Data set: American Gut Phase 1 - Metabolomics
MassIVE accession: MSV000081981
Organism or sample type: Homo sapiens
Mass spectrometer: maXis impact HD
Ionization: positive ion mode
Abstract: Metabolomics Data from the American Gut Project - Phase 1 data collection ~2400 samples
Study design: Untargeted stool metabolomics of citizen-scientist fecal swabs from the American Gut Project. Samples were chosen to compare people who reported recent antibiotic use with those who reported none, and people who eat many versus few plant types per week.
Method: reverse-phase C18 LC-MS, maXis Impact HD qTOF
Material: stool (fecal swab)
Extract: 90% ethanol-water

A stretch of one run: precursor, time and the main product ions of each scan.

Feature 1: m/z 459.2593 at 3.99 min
Ion m/z	Relative
113.0001	4.59
120.0781	4.76
131.0820	5.11
133.0634	6.00
137.0632	5.64
149.0956	6.00
181.0975	4.94
199.1294	9.34
239.1767	6.17
253.1653	4.41
278.1020	4.76
287.1406	4.76
292.1563	4.41
295.0032	4.41
298.2147	4.76
310.1046	5.64
352.9685	4.41
376.1418	5.11
391.2588	6.52
397.2893	6.35
443.3009	5.11
459.2603	100.00

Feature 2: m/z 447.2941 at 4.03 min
Ion m/z	Relative
128.0691	5.99
147.0823	2.93
161.1333	11.61
271.2052	14.92
273.1767	2.69
313.0308	2.14
403.0330	2.14
411.2944	2.14
425.1252	2.08
428.2401	3.12
428.3138	100.00
429.3155	30.20
430.3330	12.10
431.3256	2.93
447.2923	35.77

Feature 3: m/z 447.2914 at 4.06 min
Ion m/z	Relative
128.0686	15.62
133.0993	2.35
140.1031	2.30
161.1330	5.11
215.1251	2.25
237.0719	2.06
271.2039	5.02
273.2192	6.10
428.3148	100.00
429.3170	27.64
430.1337	2.11
430.3262	10.84
431.3349	2.11
447.2926	54.83

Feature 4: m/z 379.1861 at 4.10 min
Ion m/z	Relative
84.0826	6.01
91.0486	6.01
95.0835	6.23
97.0996	4.39
99.0782	6.23
176.0981	9.01
180.0746	4.39
206.0813	5.77
206.1046	6.46
207.0878	5.54
217.1274	7.39
235.0813	10.85
244.1518	10.39
277.2043	6.23
284.1577	7.62
287.0238	6.70
313.1966	4.62
337.1359	6.23
343.2155	5.54
345.2801	5.08
361.2281	4.85
379.1883	100.00

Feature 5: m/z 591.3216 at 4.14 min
Ion m/z	Relative
148.1263	6.43
199.1297	22.83
211.1223	5.15
227.1286	5.15
253.1519	5.47
259.1429	5.31
265.1745	7.88
271.1411	7.24
274.1304	6.27
299.1370	26.38
300.1448	12.22
339.1920	6.11
343.1400	5.47
346.1948	7.88
426.4139	6.27
452.4008	5.63
464.9833	7.72
465.0546	9.01
466.2307	100.00
467.2398	13.51
553.0294	6.11
589.3035	9.17

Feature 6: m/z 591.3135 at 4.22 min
Ion m/z	Relative
121.0870	5.70
174.1093	6.03
210.1091	5.54
258.1494	5.37
295.2245	6.35
299.1375	56.49
300.1430	13.51
305.1764	8.31
331.1720	9.61
333.1855	11.40
334.1587	5.54
334.1931	5.86
406.1681	7.00
406.2188	7.33
407.2101	8.80
464.2223	6.84
465.9257	5.37
466.2349	100.00
467.2360	33.89
511.8091	6.19
589.2900	10.75
591.3196	81.74

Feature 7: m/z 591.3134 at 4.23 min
Ion m/z	Relative
83.0809	5.28
84.0695	4.69
184.0596	6.89
203.0987	5.28
211.1238	10.41
212.0645	7.77
232.1308	5.87
248.8787	4.54
255.1463	7.18
284.1152	4.54
299.1367	42.24
300.1427	8.50
335.1613	4.84
338.2012	4.84
406.2110	10.71
412.0574	4.54
448.2203	7.33
466.2342	100.00
467.2349	22.88
468.2389	14.07
589.2963	10.27
591.3163	96.63

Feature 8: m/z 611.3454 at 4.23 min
Ion m/z	Relative
119.0656	8.69
150.0913	14.39
168.0987	100.00
169.1050	13.15
233.1257	7.45
233.1635	11.41
253.1366	11.91
264.1216	7.94
275.1797	12.66
293.1809	42.19
294.1697	11.41
322.1338	9.92
353.2301	7.45
411.2594	7.69
457.2188	7.94
507.4956	7.94
546.0142	7.69
564.2051	8.94
576.2880	10.92
608.3763	12.16
609.3297	18.12
611.3463	66.75

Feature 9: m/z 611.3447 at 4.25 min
Ion m/z	Relative
138.0520	9.55
141.0298	12.74
149.0425	12.42
150.0914	31.20
168.1004	48.10
169.1071	17.52
184.0979	9.88
205.0191	10.19
275.1703	48.41
293.1879	100.00
294.1889	21.34
331.1465	11.46
380.1566	15.28
425.2357	14.01
466.2233	10.51
545.1898	9.55
564.1807	11.15
590.3045	15.28
607.8107	10.83
609.2117	10.83
609.3281	14.97
611.3454	93.95

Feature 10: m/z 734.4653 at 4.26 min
Ion m/z	Relative
103.0416	4.33
149.0908	5.04
180.1025	5.15
199.1279	8.08
271.2076	5.74
279.2325	7.03
295.2050	12.77
313.2157	35.25
314.2169	4.45
341.2101	33.03
342.2087	11.36
359.2230	100.00
360.2252	33.84
381.2044	80.32
382.2104	6.32
397.1726	4.57
398.1840	4.33
415.2823	4.45
433.1918	9.84
476.7347	4.57
657.4425	5.62
732.4937	6.09

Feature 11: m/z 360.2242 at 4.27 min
Ion m/z	Relative
97.0641	26.50
109.0638	19.30
109.1013	5.54
123.0785	6.18
137.0963	4.96
171.1156	7.17
177.1239	6.85
187.1461	7.14
199.1451	6.88
233.1522	4.54
237.1624	4.90
255.1725	6.18
267.1723	8.83
271.2010	7.42
285.1822	7.84
295.2049	26.29
296.2090	6.18
313.2153	85.41
314.2199	21.63
341.2110	36.79
342.2142	8.22
360.2242	100.00

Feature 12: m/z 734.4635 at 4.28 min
Ion m/z	Relative
177.1268	5.40
213.8264	5.24
250.1518	6.98
267.1671	10.31
271.1566	6.35
271.2077	5.55
279.2340	9.20
295.2115	20.15
296.2120	7.78
313.2141	28.56
314.2193	6.98
341.2133	33.18
342.2150	12.70
359.2178	97.75
360.2358	13.96
361.2257	6.98
376.2474	6.51
381.2031	100.00
478.2800	6.35
656.1203	5.40
713.1719	9.05
732.7850	5.40

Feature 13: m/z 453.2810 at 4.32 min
Ion m/z	Relative
83.0848	3.20
101.0576	3.42
157.0873	3.75
171.1154	3.53
191.0696	3.31
193.1662	3.64
229.1044	3.53
245.1186	3.31
254.1445	3.42
261.1021	3.42
275.1280	2.87
283.1707	4.52
292.0868	3.86
313.2815	2.87
351.2429	3.42
375.2385	3.53
378.1976	3.97
415.3184	3.20
433.3166	2.87
450.9093	3.86
451.2659	5.40
453.2812	100.00

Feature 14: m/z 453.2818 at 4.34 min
Ion m/z	Relative
81.0341	8.95
159.1165	10.27
165.0482	7.63
170.0718	7.10
171.1175	6.84
193.1594	9.74
195.1361	7.37
200.1480	7.37
201.1246	8.16
211.0813	6.84
225.1607	8.16
252.1065	6.32
349.2514	7.89
369.2568	8.42
394.2316	7.10
398.1691	6.58
425.9969	8.69
431.0709	9.47
450.2789	7.89
451.2735	6.32
451.3083	7.10
453.2811	100.00

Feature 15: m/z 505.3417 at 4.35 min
Ion m/z	Relative
81.0731	45.30
123.1191	64.05
137.0970	50.00
147.1130	48.45
165.1264	42.20
173.1331	100.00
177.1035	43.75
183.1122	70.34
184.9338	51.59
205.1060	54.70
210.1058	45.30
218.1349	56.25
255.2130	67.23
274.2233	59.39
297.1853	53.14
299.2430	43.75
314.7038	62.50
317.1768	43.75
375.1214	46.89
444.3265	50.00
445.3185	46.89
487.3343	54.70

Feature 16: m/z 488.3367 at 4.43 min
Ion m/z	Relative
135.0806	2.71
150.1032	2.66
156.1022	4.84
159.1152	3.70
161.0974	2.75
161.1300	5.36
162.1370	3.09
271.2037	16.47
273.2195	4.22
381.2756	12.92
382.2822	3.37
410.3071	16.14
411.3035	6.22
412.3162	4.32
428.3166	45.04
429.3163	23.30
430.3281	11.68
431.3310	4.03
441.3011	3.80
470.3250	8.92
471.3233	2.99
488.3375	100.00

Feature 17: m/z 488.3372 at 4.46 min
Ion m/z	Relative
131.0858	2.07
133.0859	1.93
135.0786	2.56
147.1125	2.28
149.1308	1.97
159.1098	2.00
161.1298	6.95
165.0914	3.35
179.0531	1.93
271.2045	12.50
272.2068	2.42
381.1871	1.90
382.2763	2.18
399.2844	2.97
410.3050	6.67
411.3083	3.14
412.3119	2.45
428.3148	39.45
429.3189	14.03
430.3182	3.97
470.3277	4.56
488.3377	100.00

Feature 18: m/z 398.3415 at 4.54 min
Ion m/z	Relative
109.1034	2.31
118.0065	1.66
142.0947	1.66
144.0892	1.72
170.1155	2.26
188.1483	1.60
193.8971	2.61
195.9376	2.08
198.1355	2.61
245.1426	1.84
266.1299	2.08
270.8443	2.73
280.1714	2.73
295.1226	1.72
301.2180	1.60
320.1376	1.66
359.0745	1.72
368.1976	1.78
373.2533	2.61
383.3101	2.31
396.3274	6.41
398.3417	100.00

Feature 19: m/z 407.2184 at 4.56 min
Ion m/z	Relative
87.0431	5.71
97.1048	8.19
127.0347	7.81
142.0283	5.91
154.0651	5.33
169.1187	5.52
206.0794	11.43
208.0980	5.52
229.1979	6.29
245.1409	5.71
263.0764	20.57
264.0798	6.85
281.0869	7.05
282.0973	8.19
309.0819	14.10
354.2490	6.67
364.1359	6.29
374.1413	6.09
387.3079	5.71
388.1700	6.09
405.1599	8.57
407.2188	100.00

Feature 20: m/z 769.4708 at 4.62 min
Ion m/z	Relative
117.0710	8.44
147.0827	9.38
163.1101	7.51
168.0873	10.88
173.0947	7.13
175.1073	11.44
193.1257	7.51
215.1452	9.57
321.2178	31.32
322.2229	7.32
341.2337	7.51
349.2138	9.57
350.2151	9.00
350.3398	7.32
367.2245	97.17
368.2279	47.09
369.2346	11.07
385.2352	100.00
386.2408	24.77
387.2428	9.57
576.2869	7.51
767.3043	7.13

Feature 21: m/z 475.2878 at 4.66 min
Ion m/z	Relative
111.0835	11.11
116.0303	10.49
149.1303	15.12
161.1359	10.19
173.1315	8.33
207.0676	18.21
237.0691	19.14
316.2447	9.26
343.1918	8.64
355.8888	8.64
399.1933	8.95
406.2498	12.96
427.0872	11.73
429.1763	11.42
429.3348	9.88
430.3067	13.27
437.2958	10.19
448.0207	12.35
455.0156	10.19
472.3199	15.43
473.2426	16.05
475.2874	100.00

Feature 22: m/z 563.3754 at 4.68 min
Ion m/z	Relative
124.9387	4.01
142.9472	4.72
148.9903	3.54
160.1126	3.42
163.0299	3.42
165.0983	3.90
191.0350	3.66
227.1406	3.78
255.1198	3.07
407.2165	5.55
415.1276	3.19
427.3216	3.31
440.2479	3.90
459.1975	3.31
460.2816	2.95
468.2281	3.90
502.3418	3.19
508.4436	5.19
560.3475	4.13
561.3402	4.84
561.8373	3.07
563.3760	100.00

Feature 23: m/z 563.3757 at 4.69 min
Ion m/z	Relative
120.9528	2.51
133.0871	3.92
168.1032	2.59
175.1338	2.67
250.9850	2.51
293.1752	2.67
300.1184	3.06
306.1251	2.35
307.1474	2.51
315.1908	2.51
358.1078	2.82
373.1615	2.51
393.2911	2.28
407.2005	2.28
423.1816	2.98
426.2759	2.35
490.2194	2.51
505.1347	2.43
506.2654	2.59
561.3222	3.53
561.3542	3.92
563.3776	100.00

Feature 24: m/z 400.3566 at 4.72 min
Ion m/z	Relative
83.0438	0.76
101.0575	0.61
131.0870	0.60
137.0606	0.58
143.0831	0.69
162.9579	0.60
214.1298	0.58
219.1996	0.56
253.1531	0.58
281.2193	0.61
285.1824	0.52
309.2503	0.79
335.8568	0.61
347.2899	0.74
376.9953	0.69
379.1758	0.78
379.8442	0.76
381.2615	0.58
387.2512	0.78
398.2760	1.21
398.3410	13.18
400.3571	100.00

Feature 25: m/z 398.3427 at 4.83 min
Ion m/z	Relative
109.0624	2.69
115.9573	3.69
118.0851	2.00
151.1145	2.38
161.1359	2.08
165.9908	2.15
198.0576	2.46
204.1099	1.92
215.0702	1.92
223.2313	2.84
229.0853	2.08
241.1235	1.84
295.1457	2.54
321.0250	2.23
322.1399	1.84
331.9521	2.69
357.9884	2.54
376.9948	2.38
378.2524	1.84
380.1716	5.76
384.2235	2.69
398.3413	100.00

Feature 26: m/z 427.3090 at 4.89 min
Ion m/z	Relative
171.1370	100.00
172.1389	15.42
407.3348	2.64
408.3131	2.25
409.2798	13.16
410.2794	4.82
427.3128	3.13

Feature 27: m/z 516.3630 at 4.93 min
Ion m/z	Relative
89.0588	3.18
133.0846	3.24
171.1366	100.00
172.1391	8.01
497.3318	17.65
498.3341	4.22
514.3585	18.97

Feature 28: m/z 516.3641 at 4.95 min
Ion m/z	Relative
89.0582	4.85
133.0839	4.79
171.1369	100.00
172.1394	10.05
177.1111	3.18
221.1411	2.13
497.3301	21.78
498.3340	4.19
514.3576	20.86

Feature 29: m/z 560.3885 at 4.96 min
Ion m/z	Relative
89.0585	5.08
133.0836	5.48
171.1367	100.00
172.1408	7.77
221.1385	2.20
541.3577	17.57
542.3607	4.78
558.3831	39.31
560.3907	2.60

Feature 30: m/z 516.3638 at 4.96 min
Ion m/z	Relative
89.0577	3.75
133.0849	3.19
171.1367	100.00
172.1397	13.21
177.1097	2.43
497.3298	17.22
498.3371	6.92
514.3596	21.75
516.3715	2.49

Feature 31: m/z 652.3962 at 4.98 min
Ion m/z	Relative
97.1031	2.49
119.9546	1.99
161.1302	2.06
254.1362	2.12
267.1564	3.37
281.1676	2.12
323.1257	1.93
347.1845	2.37
356.1495	2.24
357.1143	1.75
357.1353	2.74
378.2759	3.18
461.7713	2.12
463.5306	2.74
507.2806	8.23
508.2681	1.99
579.2424	2.06
609.3402	2.06
612.2835	1.87
635.5443	2.80
649.1500	1.87
652.3986	100.00

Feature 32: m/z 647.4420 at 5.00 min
Ion m/z	Relative
89.0579	5.14
133.0869	6.95
171.1373	100.00
172.1406	11.82
177.1102	4.13
303.2184	2.21
541.3608	2.15
629.4039	10.40
630.4062	4.15
631.4132	2.12
647.4432	17.79

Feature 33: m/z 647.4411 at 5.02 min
Ion m/z	Relative
89.0576	5.64
90.0629	2.55
133.0846	7.86
171.1363	100.00
172.1392	11.13
177.1112	2.55
629.4020	10.60
630.4120	2.21
631.4219	2.36
647.4437	14.64

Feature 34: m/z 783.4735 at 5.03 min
Ion m/z	Relative
136.1179	1.75
171.1398	7.38
172.1390	2.82
177.1033	1.65
233.1428	1.65
343.1396	1.75
355.1854	1.65
357.2792	1.89
371.2572	3.88
372.2550	2.52
384.2253	1.55
391.3021	1.55
676.4438	1.65
762.7421	1.94
763.5370	2.67
765.9137	2.14
779.5286	5.58
780.5059	2.91
781.3987	4.61
781.4390	2.82
781.5278	2.09
783.4729	100.00

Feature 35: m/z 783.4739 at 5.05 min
Ion m/z	Relative
135.1229	3.10
171.1349	15.66
309.2547	4.72
341.0655	2.54
355.2665	7.26
356.2673	3.81
373.2779	14.53
389.2617	2.96
391.2816	12.13
397.1802	3.03
413.2694	3.03
414.2711	2.54
469.2141	2.96
472.1875	3.17
552.1688	2.61
618.3620	2.54
691.7468	2.82
744.3740	2.96
771.0795	2.54
779.5197	5.15
780.5226	5.43
783.4751	100.00

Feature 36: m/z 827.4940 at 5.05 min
Ion m/z	Relative
83.0511	5.43
133.0849	5.56
150.0957	4.34
171.1373	9.91
173.1345	4.61
323.2597	3.80
337.2424	7.87
383.2242	5.02
391.2728	6.92
395.1559	5.70
435.2424	5.56
435.3172	4.07
436.2578	4.48
443.2935	4.07
489.3074	5.16
510.2387	3.80
516.2896	4.48
529.0763	5.02
823.5453	11.26
824.5319	4.07
825.5683	3.93
827.5000	100.00

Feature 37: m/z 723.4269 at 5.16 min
Ion m/z	Relative
133.0844	2.04
335.2139	2.66
336.2414	2.39
371.2609	2.57
411.2482	100.00
412.2545	19.54
413.2678	6.56
427.2137	4.25
428.2225	2.53
437.1915	23.17
438.1967	8.37
721.4619	2.26

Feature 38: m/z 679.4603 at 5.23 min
Ion m/z	Relative
132.0984	8.58
156.0905	9.24
253.1009	8.25
288.2425	11.22
329.2327	10.89
345.1274	9.57
346.9566	8.58
357.1523	9.24
357.2346	8.25
358.1532	8.58
369.1654	9.24
395.2382	9.57
426.3061	8.25
456.2262	8.58
495.3064	8.58
512.8216	8.58
545.3217	11.22
635.1260	8.58
659.3643	13.20
676.3222	8.25
677.0544	10.56
679.4606	100.00

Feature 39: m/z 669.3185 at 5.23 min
Ion m/z	Relative
131.0854	9.45
177.0497	8.40
217.0986	7.09
333.2097	7.35
337.2213	15.49
340.2881	10.76
353.1706	7.87
354.2646	10.76
357.1466	100.00
358.1516	39.11
375.1769	9.71
387.1651	8.40
412.1986	7.35
489.3566	16.54
550.2943	7.87
607.3302	7.09
608.3735	11.02
659.3666	7.61
665.3777	8.66
667.2531	7.61
667.3383	7.87
667.4150	12.87

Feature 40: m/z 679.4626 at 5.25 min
Ion m/z	Relative
117.0920	4.59
175.1097	3.26
200.1341	3.02
293.1803	3.26
318.1339	3.86
330.2073	3.14
335.1563	13.40
339.2252	3.14
357.1482	10.51
367.2234	4.23
370.1779	3.50
374.3017	3.14
401.0000	3.38
406.1313	3.62
548.7600	3.38
562.2532	3.38
606.1979	4.83
675.7059	5.80
677.2969	4.71
677.4697	8.33
677.9196	3.74
679.4620	100.00

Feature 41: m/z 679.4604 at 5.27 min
Ion m/z	Relative
90.0245	1.21
105.0665	1.48
117.0895	1.43
143.0716	1.43
267.1502	1.25
279.7792	2.15
299.1845	1.30
343.1224	2.91
353.1670	1.48
354.8769	1.25
357.2090	1.70
387.1484	1.61
392.2147	1.25
443.2781	1.25
527.1282	1.34
543.8599	1.43
615.3259	1.52
650.2158	1.34
659.4930	1.25
677.2985	1.66
677.5146	1.30
679.4606	100.00

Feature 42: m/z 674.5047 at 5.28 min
Ion m/z	Relative
86.0951	19.10
117.0889	43.31
175.1358	15.92
184.0708	15.92
219.1257	28.03
233.1791	19.10
245.1138	15.92
277.2284	15.92
360.1481	15.92
369.2654	17.83
484.3497	19.10
487.2096	17.20
516.7960	19.75
522.6658	15.92
563.3690	15.92
615.2574	16.56
627.7442	22.29
635.2475	15.92
657.4801	59.86
659.4939	29.30
662.3705	18.47
674.5142	100.00

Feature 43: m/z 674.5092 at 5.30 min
Ion m/z	Relative
117.0889	39.92
118.0889	9.89
124.9975	13.92
184.0730	13.55
190.1260	11.72
208.1786	14.28
233.1746	12.45
255.1678	10.25
349.2715	18.68
357.1379	31.13
360.1531	11.72
361.2497	15.01
383.1065	10.25
387.2480	10.25
514.2919	10.99
529.7568	12.82
590.1085	15.01
639.7378	12.82
649.3091	10.25
658.4918	10.99
672.3210	10.25
674.5082	100.00

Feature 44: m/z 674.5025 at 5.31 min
Ion m/z	Relative
95.0468	20.26
115.0758	20.91
117.0944	38.57
131.0729	18.30
133.0837	26.15
175.1298	47.71
195.0334	22.88
215.1595	16.99
234.1727	16.99
234.1904	22.88
237.1554	19.60
243.0621	25.49
253.1949	19.60
273.1804	18.96
299.2043	36.60
349.1824	33.33
349.2599	33.33
355.2624	19.60
357.1396	35.94
359.2377	24.18
657.4655	17.65
674.5096	100.00

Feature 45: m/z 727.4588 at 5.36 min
Ion m/z	Relative
133.0826	4.49
149.1320	2.37
321.2800	3.09
357.2770	4.06
358.2812	2.31
359.2855	2.79
363.1817	2.24
364.1933	2.61
373.1997	2.67
410.3238	3.09
413.2680	4.79
414.2523	2.24
415.2298	3.40
415.2815	100.00
416.2834	30.27
417.2860	5.46
429.2127	2.31
433.2400	2.79
433.2915	17.24
434.2899	4.55
724.3224	5.16
725.3279	4.92

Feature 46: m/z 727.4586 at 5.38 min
Ion m/z	Relative
133.0807	4.36
135.1138	3.61
192.0711	3.10
338.1131	3.10
358.2776	7.39
371.1595	3.10
411.2760	4.78
413.2601	5.12
413.2851	6.21
414.2792	5.96
415.2155	4.86
415.2798	100.00
416.2861	26.68
433.2912	12.67
434.2931	7.46
605.2720	3.44
607.2668	3.86
661.4229	3.27
703.2990	4.03
724.3224	7.72
725.3340	5.29
725.4214	3.61

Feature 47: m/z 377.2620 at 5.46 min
Ion m/z	Relative
85.1021	5.33
121.0894	8.00
130.0723	10.67
157.1030	8.33
172.0766	10.67
183.0668	10.67
197.1340	10.00
202.1105	11.00
243.2038	5.67
245.1386	18.99
252.1285	6.67
297.2373	6.67
339.2638	7.67
360.2489	6.67
375.2511	5.67
377.2650	100.00

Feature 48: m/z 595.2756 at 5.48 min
Ion m/z	Relative
109.0991	7.69
112.1197	12.00
128.0609	10.16
134.1079	7.69
135.1140	8.31
145.0978	9.23
147.1126	9.84
171.1330	10.77
199.1313	8.00
202.1057	9.23
330.2402	10.16
347.0758	8.62
415.2046	12.61
418.2348	10.46
435.0899	8.62
439.2636	9.84
442.2629	8.31
477.2465	10.46
592.3185	8.62
593.2977	8.92
593.5051	9.84
595.2747	100.00

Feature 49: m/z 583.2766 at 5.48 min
Ion m/z	Relative
89.0615	5.02
128.0632	5.35
145.0474	5.35
151.1145	10.20
160.1144	5.52
189.1240	5.18
213.1742	5.85
275.0504	5.35
287.1165	5.85
375.2042	6.02
403.2036	5.35
461.2493	13.88
463.2235	12.54
521.2691	17.40
522.2641	7.19
523.2549	21.40
558.0281	8.03
580.2679	5.02
580.6562	5.02
580.8087	5.85
581.2927	100.00
583.2749	65.04

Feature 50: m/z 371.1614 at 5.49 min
Ion m/z	Relative
121.0633	13.50
130.0806	10.63
147.0780	6.90
173.0909	6.90
190.9863	6.61
191.0936	8.04
199.0458	6.90
228.0944	8.33
231.0652	6.03
235.1670	6.61
245.2206	8.04
264.7231	4.89
268.2611	5.17
275.7290	24.71
328.2016	6.90
329.1729	9.48
346.2311	8.33
351.2217	7.18
355.2461	5.46
359.2368	4.89
362.1728	6.90
371.1609	100.00

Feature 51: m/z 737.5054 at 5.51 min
Ion m/z	Relative
81.0344	5.03
135.0772	8.28
183.1116	6.51
233.2012	5.18
297.1807	6.81
306.2765	5.33
329.2925	6.51
357.1459	5.33
365.1262	4.73
463.1299	4.88
495.1438	4.73
499.2334	5.47
543.4111	5.18
560.2498	5.03
599.3398	4.73
679.3992	5.47
686.3669	5.03
719.2675	5.62
735.2792	5.03
735.3155	7.40
735.4186	7.25
737.5022	100.00

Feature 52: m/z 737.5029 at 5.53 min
Ion m/z	Relative
118.0918	2.76
131.0839	4.18
133.0723	2.51
155.0792	3.51
167.0853	2.59
183.0139	3.26
194.1048	2.34
205.1083	3.93
260.0399	2.51
317.1374	2.34
357.2064	5.51
359.2482	2.84
421.1247	2.76
426.2861	2.51
451.2896	3.68
465.3399	3.51
620.2534	2.51
679.0084	2.92
718.4801	2.59
735.3426	2.92
735.4700	3.09
737.5014	100.00

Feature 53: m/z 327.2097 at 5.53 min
Ion m/z	Relative
83.0834	43.95
116.0443	42.42
119.0819	39.39
131.0875	95.47
133.0630	33.34
133.0832	34.84
137.0965	33.34
151.0202	53.05
151.1123	45.45
159.0125	42.42
163.1483	50.00
167.0215	72.74
171.0066	100.00
183.1774	45.45
203.9827	46.97
204.1911	34.84
209.0029	39.39
267.1968	34.84
282.2720	57.58
303.2908	45.45
310.1872	46.97
325.2421	37.87

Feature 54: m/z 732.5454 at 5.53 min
Ion m/z	Relative
117.0892	34.62
133.0975	21.79
142.0713	11.29
149.0783	12.06
175.1349	16.74
189.1593	21.40
197.1295	10.50
199.1238	11.29
282.1528	14.78
323.1913	11.68
331.1924	13.62
365.1615	13.62
375.2534	12.45
387.1289	15.95
417.2250	11.29
442.2601	11.29
465.1057	12.06
510.2237	10.89
542.4056	10.89
675.2672	17.90
681.8630	13.23
732.5467	100.00

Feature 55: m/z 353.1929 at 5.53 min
Ion m/z	Relative
95.0833	9.76
96.0865	8.03
104.8535	4.34
113.0822	9.33
137.0949	7.16
139.0795	3.90
144.0896	5.64
175.1455	10.19
179.1166	6.94
230.1356	7.59
233.1741	5.21
260.0338	4.77
293.1685	26.03
293.2100	4.12
294.1836	4.34
313.1826	7.59
319.2577	7.37
331.1910	9.76
333.2341	6.94
351.1732	4.34
351.2385	5.86
353.1940	100.00

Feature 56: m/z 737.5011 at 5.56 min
Ion m/z	Relative
89.0593	2.18
116.0742	1.40
118.0947	1.40
168.0936	1.90
201.1456	1.24
255.1481	1.24
299.1440	1.32
341.1033	2.02
371.1563	2.47
389.2314	1.44
429.2802	1.52
439.2138	1.73
501.3115	1.61
629.3826	1.40
658.3312	1.52
712.4125	1.44
718.7110	1.36
733.4708	1.48
733.5555	2.22
734.5441	2.68
735.4534	1.77
737.5035	100.00

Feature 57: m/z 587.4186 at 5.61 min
Ion m/z	Relative
89.0586	6.82
133.0844	5.58
177.1116	2.06
199.1682	100.00
200.1716	9.29
569.3911	20.57
570.3909	5.98
571.3967	2.02
584.2796	3.67
585.2800	2.05
587.4193	19.45

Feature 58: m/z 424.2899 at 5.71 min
Ion m/z	Relative
137.1308	28.23
203.1781	25.87
209.2264	24.70
221.1137	41.16
225.1650	25.87
252.2681	100.00
263.0959	27.06
270.2814	57.66
308.6960	36.46
335.1902	30.57
365.2188	31.76
367.2881	38.81
381.2382	25.87
383.0116	25.87
383.1439	31.76
385.1572	34.11
385.1882	50.58
404.2767	31.76
407.2840	34.11
409.2255	35.30
419.1325	45.88
422.1705	25.87

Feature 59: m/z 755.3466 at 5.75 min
Ion m/z	Relative
119.0847	14.54
121.0935	21.51
145.0183	11.33
159.1199	14.83
215.1919	10.75
254.1182	10.17
455.2416	17.74
515.2570	21.22
573.2982	19.48
635.3035	13.95
693.3347	23.55
695.3289	31.69
695.7110	12.50
739.5323	12.79
745.8917	10.75
748.7516	9.88
751.3469	11.05
751.4213	11.05
752.3744	14.83
753.3718	100.00
753.4789	14.25
755.3535	96.53

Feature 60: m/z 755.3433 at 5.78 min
Ion m/z	Relative
119.0835	11.69
129.0718	10.98
131.0810	9.31
161.0921	10.98
169.1007	12.65
186.1380	10.50
201.1277	12.17
393.2395	10.02
513.2894	10.26
573.3045	17.66
632.4455	10.98
635.3231	15.27
637.3152	12.17
659.4001	10.26
660.4022	9.55
693.3321	22.67
694.3474	12.41
695.3279	37.48
752.4703	10.02
753.3645	90.43
753.4713	21.96
755.3498	100.00

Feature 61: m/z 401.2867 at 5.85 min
Ion m/z	Relative
85.1017	0.78
118.0910	0.88
177.1632	0.84
177.9828	0.84
185.0746	0.91
204.0330	0.98
247.2449	1.35
249.0744	0.98
285.1744	1.48
296.2950	13.60
297.2920	2.23
298.2940	1.79
299.2989	0.91
363.2214	0.94
368.0013	0.94
373.9468	0.88
377.1957	0.91
382.3124	1.21
385.1423	1.08
389.4472	0.88
399.3558	3.44
401.2868	100.00

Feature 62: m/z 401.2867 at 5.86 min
Ion m/z	Relative
173.1330	0.51
274.0300	0.54
296.2955	10.60
297.2978	1.88
399.2548	0.72
399.3521	1.53
401.2872	100.00

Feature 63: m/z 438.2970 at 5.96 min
Ion m/z	Relative
79.0533	2.21
84.0811	2.18
98.9839	2.51
107.0847	2.78
155.0109	4.96
162.0716	2.74
177.1620	7.02
266.2831	55.03
267.2854	17.31
284.2918	14.11
285.3112	2.40
319.1817	3.72
364.2609	3.41
377.2350	1.80
379.2135	11.71
380.2054	2.44
382.2560	1.99
395.2590	6.95
413.2600	3.87
420.2878	7.47
423.3426	1.84
438.2980	100.00
